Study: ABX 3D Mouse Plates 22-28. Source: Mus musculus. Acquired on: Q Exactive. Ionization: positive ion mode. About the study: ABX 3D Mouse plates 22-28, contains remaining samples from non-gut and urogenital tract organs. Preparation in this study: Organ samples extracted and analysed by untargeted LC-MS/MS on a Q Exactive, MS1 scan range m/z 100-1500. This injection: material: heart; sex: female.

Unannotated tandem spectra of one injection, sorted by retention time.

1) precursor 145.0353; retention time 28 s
55.9351	2
72.0811	12
78.9974	2
84.9599	10
85.0289	4
90.9482	2
97.0081	4
103.0547	2
112.1123	2
118.9682	2
121.9663	12
122.0193	100
126.9558	6

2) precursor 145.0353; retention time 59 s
62.9295	3
72.0811	5
84.9600	16
97.0079	11
98.0600	2
104.0087	5
118.0652	7
118.9678	2
121.9662	15
122.0193	100
126.9557	5
145.0352	2

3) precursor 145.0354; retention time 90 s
72.0811	2
84.9600	13
97.0078	6
118.9676	4
121.9662	11
122.0193	100
126.9557	4

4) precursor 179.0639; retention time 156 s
91.0545	2
119.0493	6
139.8840	1
155.9750	6
164.0405	9
174.9853	2
179.0639	100

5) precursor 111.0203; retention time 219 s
55.0548	3
69.9344	10
70.0654	2
70.9422	25
70.9582	23
87.0039	9
88.0043	100
88.9525	10
88.9685	9
89.0020	19
97.0096	36
98.0075	6

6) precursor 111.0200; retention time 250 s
55.9348	2
69.9343	5
70.9422	9
70.9582	13
78.9992	2
87.0041	8
88.0043	100
88.9525	3
88.9685	5
89.0020	25
97.0096	41
98.0072	10

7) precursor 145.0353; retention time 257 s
62.9295	6
78.9973	3
84.9599	7
97.0078	7
103.9557	3
104.0088	3
117.0701	4
118.9672	4
121.9662	33
122.0193	100
122.9647	3
145.0353	2

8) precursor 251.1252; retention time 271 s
84.9597	7
251.1251	100

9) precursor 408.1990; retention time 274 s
56.9542	5
88.0466	7
169.9260	6
348.1775	27
357.7387	9
408.1991	100

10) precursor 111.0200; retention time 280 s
69.9344	3
70.9422	8
70.9582	10
77.9990	3
78.9990	3
87.0042	14
88.0043	100
88.9525	3
88.9685	4
89.0020	23
97.0096	39
98.0073	11

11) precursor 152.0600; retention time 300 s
57.0705	3
57.9353	2
68.9630	2
69.9344	11
70.9421	62
70.9582	96
71.9298	3
71.9405	5
72.9375	5
79.0547	2
88.0043	9
88.9526	23
88.9685	31
89.0019	3
89.9511	2
93.0698	3
95.0855	5
102.9693	3
106.9791	2
107.0853	2
109.0644	3
110.0711	4
111.9684	100
111.9843	40
113.9637	6
116.9719	16
128.9711	17
128.9849	5
129.9791	40
129.9952	11
142.9671	3
146.9728	6
146.9826	11
148.9640	2
148.9764	4
152.0566	16

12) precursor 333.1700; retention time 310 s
133.9724	2
222.0377	12
294.3055	2
309.8705	2
315.1965	8
333.1680	100

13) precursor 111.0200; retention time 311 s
69.9343	2
70.9421	6
70.9581	6
77.9989	3
78.9991	4
87.0041	18
88.0043	100
88.9524	2
88.9684	3
89.0020	24
97.0096	37
98.0072	9

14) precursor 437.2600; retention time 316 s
58.0508	5
160.0914	6
246.9214	6
247.1805	61
275.1762	12
293.1852	100
294.1886	8
346.0718	7
353.2077	12
377.2436	36

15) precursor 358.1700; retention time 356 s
295.0628	3
317.1421	13
335.1531	100
336.1563	11
353.1634	22
358.1696	2

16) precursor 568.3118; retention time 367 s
86.0966	19
104.1069	77
125.0001	9
184.0732	100

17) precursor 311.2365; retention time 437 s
52.9602	2
53.0799	2
57.0704	3
66.9289	3
67.0545	3
69.0700	3
81.0701	5
95.0858	4
109.1015	5
131.0853	3
143.0860	3
147.1168	3
159.0809	4
161.1330	6
171.1163	4
195.1171	4
197.1328	4
199.1121	5
201.1267	4
201.1647	3
209.1321	4
211.1482	11
213.1644	4
223.1482	5
227.1797	5
239.1801	3
241.1582	3
251.1779	4
255.1753	3
267.2113	3
293.2263	34
311.2353	100

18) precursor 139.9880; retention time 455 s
57.9353	19
74.0967	7
98.9613	7
116.9720	100
139.9880	5

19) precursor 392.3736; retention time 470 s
89.0598	100
110.0972	4
133.0858	40
134.0894	4
142.9901	3
151.0967	46
195.1235	25
200.1034	4
218.2148	4

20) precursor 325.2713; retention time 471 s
54.9001	3
75.0680	3
122.9888	3
201.1929	3
233.9003	5
261.8956	14
325.2711	100

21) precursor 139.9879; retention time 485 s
57.9353	19
74.0967	6
98.9613	7
116.9720	100
139.9880	5

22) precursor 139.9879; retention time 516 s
57.9353	19
74.0967	8
98.9613	8
116.9720	100
139.9879	5

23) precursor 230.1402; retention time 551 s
121.9584	7
122.8356	7
148.0870	39
230.1421	100

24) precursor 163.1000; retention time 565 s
60.0203	2
72.9376	16
90.9477	5
103.9933	2
105.0335	12
107.0854	2
113.9638	61
122.0712	16
131.9744	21
135.0914	2
136.0865	3
136.1448	2
140.0819	2
163.0980	100

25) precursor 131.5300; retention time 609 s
62.9295	5
78.9994	3
88.0044	100
89.0022	20
97.0097	42
98.0073	7
111.0204	3
115.9641	20
116.9721	5
117.9597	4
121.9664	4

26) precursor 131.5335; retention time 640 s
62.9295	5
78.9991	3
88.0044	100
89.0021	26
97.0097	41
98.0074	11
115.9642	19
116.9723	7
117.9596	4
121.9661	5

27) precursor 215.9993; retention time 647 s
53.0707	6
87.9771	100
155.0735	7
156.1822	7
173.9884	50

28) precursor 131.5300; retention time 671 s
62.9295	9
88.0044	100
89.0021	25
97.0097	48
98.0073	8
115.9642	19
116.9721	5
121.9661	7

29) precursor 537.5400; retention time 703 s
114.1382	2
120.0616	3
150.9008	2
260.2387	3
281.2947	27
282.2787	100
282.3080	4
283.2818	5
299.3045	23
441.8592	2
537.5430	4

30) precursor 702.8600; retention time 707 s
90.9768	48
158.9643	58
184.0732	13
226.9518	100
294.9391	5
362.9254	8
